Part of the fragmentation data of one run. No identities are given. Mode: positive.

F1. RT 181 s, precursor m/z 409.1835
349.1809 -- 0.35 | 350.1833 -- 0.05 | 407.1880 -- 1.00 | 409.1837 -- 0.48

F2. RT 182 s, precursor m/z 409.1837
305.1533 -- 0.06 | 349.1806 -- 0.46 | 350.1862 -- 0.07 | 407.1886 -- 1.00
409.1846 -- 0.36

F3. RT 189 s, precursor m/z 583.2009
463.2534 -- 0.12 | 464.2439 -- 0.04 | 581.2840 -- 0.04 | 583.1993 -- 1.00

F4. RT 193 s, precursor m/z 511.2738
508.2600 -- 0.03 | 511.2718 -- 1.00

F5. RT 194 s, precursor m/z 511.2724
508.2706 -- 0.11 | 509.2318 -- 0.05 | 511.2711 -- 1.00

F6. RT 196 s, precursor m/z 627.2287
507.2751 -- 0.11 | 508.2801 -- 0.03 | 525.2961 -- 0.03 | 625.3161 -- 0.03
627.2277 -- 1.00

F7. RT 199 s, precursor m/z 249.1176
100.9916 -- 0.35 | 118.0671 -- 0.07 | 119.0026 -- 0.05 | 126.0417 -- 0.15
138.0441 -- 0.06 | 139.0510 -- 0.39 | 143.0026 -- 0.07 | 145.0175 -- 1.00
146.0225 -- 0.13 | 148.0570 -- 0.09 | 152.0574 -- 0.10 | 161.0640 -- 0.53
163.0286 -- 0.65 | 164.0305 -- 0.06 | 174.0724 -- 0.14 | 177.0406 -- 0.06
181.0372 -- 0.13 | 183.0780 -- 0.30 | 185.0675 -- 0.05 | 187.0277 -- 0.14
189.0434 -- 0.79 | 190.0443 -- 0.11 | 196.0833 -- 0.13 | 205.0895 -- 0.37
207.0535 -- 0.50 | 208.0607 -- 0.06 | 215.0596 -- 0.12 | 218.0956 -- 0.08
227.1024 -- 0.50 | 231.0537 -- 0.08 | 233.0689 -- 0.79 | 249.1167 -- 0.41

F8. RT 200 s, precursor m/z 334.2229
97.1030 -- 0.06 | 125.0959 -- 0.04 | 215.1278 -- 1.00 | 216.1300 -- 0.16
334.2205 -- 0.13

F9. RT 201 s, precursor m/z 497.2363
437.2355 -- 0.22 | 438.2371 -- 0.08 | 495.2408 -- 1.00 | 497.2379 -- 0.21

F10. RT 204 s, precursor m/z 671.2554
551.3074 -- 0.05 | 669.3511 -- 0.07 | 671.2545 -- 1.00

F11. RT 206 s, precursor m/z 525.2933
525.2912 -- 1.00

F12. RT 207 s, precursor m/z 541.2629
539.2651 -- 0.47 | 541.2598 -- 1.00

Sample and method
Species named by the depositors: Homo sapiens
Acquired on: maXis
Preparation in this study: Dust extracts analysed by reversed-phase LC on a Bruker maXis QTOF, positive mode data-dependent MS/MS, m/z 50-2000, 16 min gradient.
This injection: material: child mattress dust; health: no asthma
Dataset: Mattress Dust
